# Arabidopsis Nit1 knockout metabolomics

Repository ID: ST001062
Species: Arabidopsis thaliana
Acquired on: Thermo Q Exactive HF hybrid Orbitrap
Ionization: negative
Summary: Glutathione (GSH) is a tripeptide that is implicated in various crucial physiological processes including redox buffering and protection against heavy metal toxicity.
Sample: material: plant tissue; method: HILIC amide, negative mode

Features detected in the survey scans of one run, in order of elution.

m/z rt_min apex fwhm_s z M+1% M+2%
236.0048 2.51 5.5e5 4 - - -
346.0782 2.53 1.2e6 4 - - -
506.1519 2.54 3.0e5 4 - - -
60.4745 2.54 3.0e5 19 - - -
242.8995 2.54 5.6e5 12 - - -
254.0155 2.56 4.8e5 14 - - -
304.0790 2.56 1.8e6 4 - - -
415.1000 2.56 1.7e6 5 1 29 -
112.0457 2.56 2.7e5 5 - - -
128.0342 2.57 2.1e6 34 - - -
425.0691 2.57 1.8e6 8 - - -
447.1304 2.57 6.8e5 2 - - -
193.9102 2.57 5.6e5 2 - - -
62.5879 2.60 1.3e6 2 - - -
103.9190 2.62 1.2e6 3 - - -
159.8860 2.62 9.7e5 7 - - -
303.8871 2.62 8.7e5 7 - - -
116.9274 2.62 7.0e5 2 - - -
432.1877 2.63 2.2e6 6 1 29 -
195.0518 2.63 2.1e6 2 - - -
420.1517 2.63 1.3e6 6 - - -
182.0451 2.63 8.4e5 3 - - -
173.0084 2.63 6.1e5 3 - - -
115.9195 2.63 5.9e5 2 - - -
62.5872 2.64 1.7e6 11 - - -
61.3948 2.65 1.8e6 4 - - -
239.9036 2.68 1.8e6 67 - - -
362.0734 2.68 1.3e6 3 - - -
162.9129 2.68 6.0e5 2 - - -
247.8924 2.68 5.5e5 5 - - -
446.1672 2.69 1.1e6 4 - - -
62.5876 2.75 1.9e6 2 - - -
396.1050 2.75 1.6e6 5 - - -
100.9324 2.76 7.2e5 3 - - -
60.4745 2.76 2.8e5 8 - - -
254.0155 2.78 5.5e5 3 - - -
124.9829 2.79 2.3e6 30 - - -
265.9123 2.79 1.4e6 4 - - -
362.0734 2.79 8.1e5 4 - - -
173.0084 2.79 6.4e5 3 - - -
286.8970 2.79 3.7e5 12 - - -
103.9190 2.81 1.5e6 6 - - -
324.0575 2.81 1.2e6 5 - - -
282.9024 2.81 7.8e5 8 - - -
188.9034 2.81 7.5e5 4 - - -
247.8923 2.81 3.4e5 7 - - -
110.9745 2.82 6.9e5 2 - - -
242.8994 2.82 6.5e5 4 - - -
197.9058 2.82 4.4e5 4 - - -
62.3876 2.84 3.2e5 3 - - -
415.0493 2.85 2.2e6 5 - - -
188.9034 2.85 7.6e5 6 - - -
62.3989 2.85 6.1e5 9 - - -
337.1296 2.85 6.0e5 3 - - -
159.9184 2.87 3.0e5 4 - - -
61.3955 2.88 1.6e6 3 - - -
61.8527 2.89 3.0e6 3 - - -
62.1217 2.89 2.9e6 2 - - -
193.9102 2.90 3.3e5 8 - - -
62.5874 2.94 2.1e6 18 - - -
290.0634 2.94 7.7e5 4 - - -
425.0691 2.95 1.5e6 2 - - -
112.0273 2.95 1.5e6 6 - - -
149.9122 2.95 8.8e5 3 - - -
193.9102 2.95 3.7e5 7 - - -
60.4745 2.95 3.3e5 11 - - -
385.1145 2.96 2.3e6 6 - - -
213.9162 2.96 2.1e6 15 - - -
112.0296 2.96 6.5e5 8 - - -
182.0453 2.96 8.3e5 6 - - -
62.3877 2.98 3.3e5 9 - - -
451.1186 3.00 6.7e5 3 - - -
582.1837 3.00 6.5e5 7 - - -
197.9058 3.00 6.4e5 5 - - -
642.2056 3.00 5.6e5 3 - - -
386.1179 3.00 2.9e5 3 - - -
451.2020 3.02 1.1e6 6 - - -
213.9162 3.04 2.1e6 3 - - -
103.9190 3.04 1.6e6 12 - - -
263.0160 3.04 1.3e6 5 - - -
116.9274 3.04 8.9e5 5 - - -
164.9373 3.04 2.8e5 3 - - -
337.1299 3.05 2.9e5 3 - - -
247.8925 3.09 5.7e5 11 - - -
237.1403 3.09 5.0e5 3 - - -
269.9068 3.10 2.7e6 4 - - -
560.2756 3.10 1.7e6 3 - - -
303.8871 3.10 1.2e6 6 - - -
282.9023 3.10 9.4e5 8 - - -
254.0155 3.10 5.5e5 4 - - -
229.0809 3.10 4.6e5 2 - - -
61.3954 3.12 2.0e6 6 - - -
240.0360 3.16 2.3e6 7 - - -
203.0193 3.16 1.3e6 4 - - -
254.0155 3.16 6.5e5 2 - - -
265.9122 3.18 1.2e6 7 - - -
175.0241 3.19 3.3e6 8 - - -
115.9195 3.19 6.6e5 3 - - -
425.0692 3.19 2.8e5 6 - - -
415.0490 3.20 1.0e6 5 - - -
470.1308 3.21 9.3e5 3 - - -
464.1776 3.21 8.6e5 6 - - -
116.9274 3.21 5.8e5 5 - - -
446.1669 3.21 3.3e5 5 - - -
124.9829 3.23 3.2e6 26 - - -
162.9129 3.24 3.9e5 3 - - -
60.4746 3.24 2.8e5 5 - - -
240.9020 3.25 2.4e6 10 - - -
200.0196 3.25 6.2e5 5 - - -
212.0044 3.25 3.6e5 5 - - -
451.2023 3.30 1.3e6 5 - - -
197.9059 3.30 9.2e5 3 - - -
62.5875 3.30 2.3e6 14 - - -
61.3955 3.30 2.1e6 7 - - -
61.3950 3.31 2.3e6 16 - - -
345.0464 3.33 5.7e5 3 - - -
230.0128 3.35 2.6e6 4 - - -
269.9067 3.35 1.8e6 2 - - -
385.1145 3.35 9.4e5 5 - - -
149.9122 3.35 8.6e5 2 - - -
112.0274 3.35 6.4e5 6 - - -
62.3874 3.35 3.8e5 12 - - -
112.0295 3.35 3.7e5 4 - - -
62.5879 3.37 1.9e6 3 - - -
116.9274 3.38 3.8e5 4 - - -
450.1152 3.39 2.5e6 2 - - -
62.3991 3.39 5.0e5 9 - - -
62.5878 3.43 2.1e6 8 - - -
103.9190 3.43 1.8e6 8 - - -
197.9059 3.43 9.3e5 5 - - -
62.3989 3.43 7.3e5 3 - - -
263.0159 3.45 9.4e5 3 - - -
61.5790 3.45 7.2e5 4 - - -
416.0840 3.45 3.8e6 6 1 20 -
223.0358 3.45 1.1e6 3 - - -
451.0711 3.45 8.6e5 3 - - -
193.9101 3.47 7.5e5 5 - - -
305.1146 3.47 2.9e5 5 - - -
263.8916 3.49 3.5e5 3 - - -
247.9475 3.49 3.7e6 71 - - -
245.8948 3.49 3.5e6 15 - - -
213.9163 3.49 2.4e6 8 - - -
303.8871 3.49 1.4e6 8 - - -
115.9196 3.49 8.2e5 4 - - -
240.9020 3.50 2.3e6 8 - - -
269.9066 3.50 2.0e6 2 - - -
186.9052 3.50 1.0e6 7 - - -
162.9129 3.50 9.5e5 3 - - -
282.9023 3.50 9.2e5 3 - - -
265.9122 3.51 1.0e6 7 - - -
116.9274 3.51 9.2e5 5 - - -
164.9372 3.52 7.6e5 3 - - -
62.3876 3.52 6.4e5 5 - - -
451.2026 3.52 3.2e5 4 - - -
256.0464 3.53 1.1e6 2 - - -
464.1779 3.53 7.5e5 3 - - -
122.9747 3.54 3.9e6 1 - - -
154.0137 3.54 3.9e6 1 - - -
315.0726 3.54 3.4e6 1 1 11 -
309.1014 3.54 2.7e6 1 - - -
305.0704 3.54 2.4e6 2 - - -
149.9857 3.54 2.0e6 1 - - -
309.0819 3.54 1.9e6 2 - - -
164.9855 3.54 1.5e6 1 - - -
289.0203 3.54 1.4e6 2 - - -
200.0195 3.54 1.3e6 3 - - -
184.0245 3.54 1.2e6 1 - - -
347.0794 3.54 1.0e6 1 - - -
291.0896 3.54 8.9e5 1 - - -
127.0026 3.54 8.4e5 1 - - -
145.0133 3.54 7.6e5 1 - - -
309.0912 3.54 7.1e5 2 - - -
261.0802 3.54 4.9e5 1 - - -
240.0004 3.54 3.7e5 1 - - -
76.7724 3.54 3.5e5 1 - - -
100.0028 3.55 4.0e6 11 - - -
815.5008 3.55 3.5e6 2 1 37 -
281.0703 3.55 2.7e6 2 - - -
238.0720 3.55 2.3e6 2 - - -
520.1858 3.55 1.1e6 2 - - -
743.4878 3.55 8.6e5 2 - - -
76.7712 3.55 5.7e5 2 - - -
138.0186 3.55 4.7e5 2 - - -
96.9589 3.55 4.1e5 2 - - -
263.0160 3.56 1.8e6 6 - - -
91.0024 3.56 1.5e6 2 - - -
218.1032 3.56 7.0e5 12 - - -
87.0075 3.56 7.0e5 11 - - -
422.1310 3.56 3.4e5 5 - - -
642.2052 3.56 3.0e5 3 - - -
214.8797 3.56 2.8e6 8 - - -
385.1144 3.56 1.3e6 12 1 23 -
115.0025 3.56 1.2e6 4 - - -
216.8767 3.56 9.3e5 7 - - -
222.8297 3.56 6.2e5 5 - - -
144.9225 3.56 4.8e5 42 - - -
248.9219 3.56 4.6e5 6 - - -
101.0232 3.56 4.1e5 16 - - -
509.1704 3.56 4.0e5 4 1 18 -
254.9479 3.56 4.0e5 8 - - -
168.8863 3.56 3.9e5 8 - - -
133.0132 3.56 3.4e5 15 - - -
100.9324 3.57 1.7e6 11 - - -
132.8668 3.57 7.3e5 2 - - -
133.0496 3.58 2.9e5 5 - - -
129.0376 3.59 7.9e5 20 - - -
134.8936 3.59 7.0e5 7 - - -
222.0487 3.59 4.7e5 6 - - -
258.0428 3.59 3.3e5 5 1 26 -
90.0265 3.60 5.0e5 3 - - -
221.0453 3.62 3.4e6 6 - - -
132.8668 3.62 8.6e5 3 - - -
187.0414 3.62 7.0e5 14 - - -
149.0446 3.62 4.1e5 8 - - -
605.2400 3.62 3.7e5 10 1 35 -
247.0631 3.62 3.3e5 5 - - -
152.0344 3.63 6.8e5 15 1 9 -
243.9681 3.63 5.4e5 18 - - -
636.1344 3.63 3.0e5 6 1 28 -
91.0025 3.63 1.7e6 2 1 4 -
132.8668 3.65 6.7e5 2 - - -
203.9968 3.66 1.3e6 8 - - -
61.9962 3.66 4.7e5 6 - - -
385.0896 3.68 1.1e6 7 1 17 4
322.0935 3.69 2.8e6 7 1 18 3
319.9964 3.69 3.4e5 10 - - -
161.0811 3.70 4.7e5 38 - - -
399.0937 3.70 2.5e6 9 1 20 -
433.2088 3.70 1.3e6 12 1 21 -
191.0344 3.70 4.3e5 9 1 12 -
389.0651 3.70 3.4e5 5 1 22 -
304.0224 3.70 3.1e5 10 - - -
115.0197 3.71 5.8e5 16 - - -
280.0466 3.73 2.2e6 7 1 20 -
192.0331 3.73 1.8e6 8 - - -
90.0265 3.73 7.5e5 3 - - -
108.9755 3.74 3.6e5 2 - - -
90.0265 3.76 7.3e5 10 - - -
159.0291 3.77 8.3e5 12 1 8 -
99.0076 3.77 8.1e5 12 - - -
198.0211 3.77 4.7e5 17 - - -
221.0400 3.77 4.2e5 9 - - -
263.0411 3.77 2.8e5 11 - - -
197.8075 3.77 2.2e6 36 - - -
122.9747 3.77 2.0e6 13 - - -
129.0183 3.77 1.4e6 12 - - -
199.8045 3.77 1.1e6 35 - - -
405.1407 3.77 7.1e5 6 1 19 -
134.8936 3.77 4.7e5 13 - - -
111.0076 3.77 4.0e5 11 - - -
388.0350 3.77 3.9e5 4 1 15 -
461.0768 3.77 3.5e5 4 1 19 -
439.0947 3.77 2.9e5 12 1 11 -
493.1034 3.77 2.7e5 6 - - -
142.9976 3.78 1.7e6 13 - - -
128.0091 3.78 1.3e6 5 - - -
115.0026 3.78 6.9e5 21 - - -
106.9821 3.78 5.8e5 2 - - -
163.0604 3.78 3.5e5 39 1 8 -
100.9325 3.79 1.4e6 3 - - -
106.9756 3.79 3.5e5 5 - - -
224.0563 3.79 2.9e5 9 - - -
107.9791 3.79 2.8e5 7 - - -
308.0086 3.80 3.1e5 8 - - -
344.0990 3.80 1.1e6 11 - - -
107.9830 3.80 7.6e5 4 - - -
91.0025 3.81 1.8e6 12 - - -
128.0091 3.81 1.3e6 6 1 5 -
299.0081 3.83 1.0e6 8 1 6 -
79.9559 3.83 3.0e5 7 - - -
129.0183 3.84 1.5e6 3 - - -
252.9249 3.84 7.5e5 7 - - -
236.9509 3.84 6.6e5 7 - - -
309.1195 3.84 5.4e5 8 - - -
191.9579 3.84 4.5e5 10 - - -
493.1756 3.84 3.3e6 8 1 24 3
91.0025 3.84 1.9e6 10 - - -
122.0236 3.87 4.8e5 8 - - -
100.9324 3.87 1.5e6 9 - - -
129.0182 3.87 1.3e6 9 - - -
117.0405 3.88 1.0e6 4 - - -
117.0131 3.88 7.2e5 2 - - -
207.9320 3.88 5.3e5 9 - - -
431.1926 3.89 4.1e6 10 1 25 -
448.1829 3.89 4.1e6 9 1 23 3
119.0224 3.89 1.6e6 3 1 5 -
509.1702 3.89 4.5e5 6 1 26 -
495.1548 3.89 3.7e5 5 1 24 -
339.1088 3.89 2.8e5 5 - - -
119.0224 3.91 1.6e6 5 - - -
128.9311 3.92 4.0e5 9 - - -
132.8668 3.94 1.2e6 6 - - -
309.0467 3.94 7.0e5 9 - - -
503.2143 3.94 7.0e5 7 - - -
216.9442 3.94 6.1e5 8 - - -
257.0282 3.94 5.7e5 6 - - -
201.9965 3.94 4.0e5 9 - - -
423.1610 3.94 3.6e5 6 1 14 -
106.9797 3.94 2.9e6 2 - - -
273.0021 3.94 6.9e5 6 - - -
279.8581 3.95 5.2e5 7 - - -
146.9650 3.96 9.4e5 6 - - -
217.9706 3.96 4.1e5 10 - - -
217.0714 3.96 3.4e5 6 - - -
122.9746 3.97 3.1e6 9 - - -
195.8104 3.97 1.8e6 36 - - -
394.0994 3.97 8.3e5 10 - - -
464.1778 3.97 5.8e5 8 1 22 -
189.0763 3.97 5.8e5 6 1 13 -
277.8611 3.97 5.3e5 9 - - -
149.0446 3.97 4.6e5 12 - - -
367.0805 3.97 4.3e5 6 1 19 29
331.1039 3.97 3.1e5 7 - - -
71.0126 3.97 5.4e5 27 - - -
101.0232 3.97 5.2e5 16 - - -
378.1128 3.97 4.0e5 7 - - -
113.0233 4.00 3.0e5 12 - - -
253.0930 4.00 3.5e6 7 1 10 2
118.0216 4.00 2.7e6 3 - - -
377.1093 4.00 2.4e6 7 - - -
129.0183 4.00 1.2e6 6 - - -
146.9650 4.00 1.0e6 13 - - -
167.0454 4.00 6.7e5 7 1 8 -
240.0361 4.00 5.2e5 7 - - -
213.0169 4.00 5.0e5 7 - - -
171.0292 4.00 3.4e5 6 - - -
447.1878 4.00 3.2e5 20 - - -
162.9391 4.01 7.3e5 18 - - -
450.1623 4.01 6.0e5 17 - - -
148.0606 4.02 3.1e5 6 - - -
181.0711 4.04 3.3e6 6 1 7 -
73.0282 4.04 1.2e6 5 - - -
132.8668 4.05 1.2e6 9 - - -
135.0652 4.05 5.2e5 4 - - -
122.9747 4.06 3.4e6 4 - - -
91.0025 4.06 1.7e6 6 - - -
100.9324 4.06 1.5e6 8 - - -
231.9316 4.06 5.8e5 42 - - -
111.0076 4.06 4.7e5 18 - - -
173.0448 4.06 4.0e5 20 - - -
145.0497 4.06 3.0e5 9 - - -
147.0653 4.09 3.4e6 18 - - -
322.0935 4.09 3.4e6 7 1 17 -
347.0988 4.09 3.2e6 10 1 16 3
177.0398 4.09 1.5e6 13 1 9 -
385.0895 4.09 9.5e5 9 - - -
115.0025 4.09 7.3e5 2 - - -
364.0890 4.09 7.3e5 12 - - -
226.1083 4.09 5.5e5 16 - - -
337.0699 4.09 5.2e5 9 - - -
101.0232 4.09 4.6e5 6 - - -
352.1041 4.09 4.4e5 7 - - -
186.1130 4.09 4.2e5 15 - - -
209.0663 4.09 4.1e5 41 - - -
339.0673 4.09 3.2e5 8 - - -
189.8575 4.10 9.3e5 37 - - -
190.9279 4.10 3.3e5 18 - - -
103.0025 4.11 7.4e5 2 - - -
116.9274 4.12 3.7e5 12 - - -
111.0076 4.13 7.4e5 3 - - -
350.0373 4.13 4.4e5 8 - - -
335.0733 4.13 3.3e5 6 1 14 -
146.9377 4.13 2.7e5 14 - - -
187.8604 4.14 1.4e6 38 - - -
133.0496 4.14 1.1e6 7 1 7 -
71.0125 4.15 8.7e5 9 - - -
431.1566 4.15 4.9e5 4 1 20 -
377.1010 4.15 3.8e6 5 1 20 28
404.1201 4.15 2.8e6 5 1 17 4
287.0411 4.15 2.0e6 10 1 12 -
91.0025 4.15 1.8e6 2 - - -
132.8668 4.15 1.2e6 3 - - -
85.0282 4.15 6.9e5 3 - - -
424.1469 4.15 5.2e5 5 - - -
112.9845 4.15 5.1e5 12 - - -
253.0389 4.15 4.2e5 4 1 15 -
357.1196 4.15 4.0e5 6 1 23 -
263.0596 4.15 3.9e5 4 - - -
272.0779 4.15 3.8e5 10 1 17 -
115.9196 4.15 3.4e5 10 - - -
96.7822 4.15 3.2e5 5 - - -
179.0706 4.15 3.1e5 6 - - -
112.9866 4.16 2.2e6 3 - - -
162.8382 4.16 6.7e5 19 - - -
437.1590 4.16 2.8e5 7 - - -
189.0763 4.17 7.4e5 5 1 11 -
140.9853 4.17 6.9e5 4 - - -
160.8411 4.17 6.4e5 19 - - -
243.0510 4.17 5.6e5 9 - - -
418.1450 4.17 5.0e5 6 1 19 -
100.0028 4.18 3.2e6 27 - - -
100.0028 4.21 3.2e6 2 - - -
263.0411 4.21 5.4e5 11 - - -
292.0313 4.21 2.5e6 18 1 10 -
361.1509 4.21 2.3e6 10 1 20 -
217.0715 4.21 2.0e6 4 1 9 -
132.8668 4.21 1.4e6 6 - - -
339.0934 4.21 1.3e6 23 1 15 -
281.0516 4.21 1.3e6 13 - - -
421.1640 4.21 1.1e6 10 1 28 -
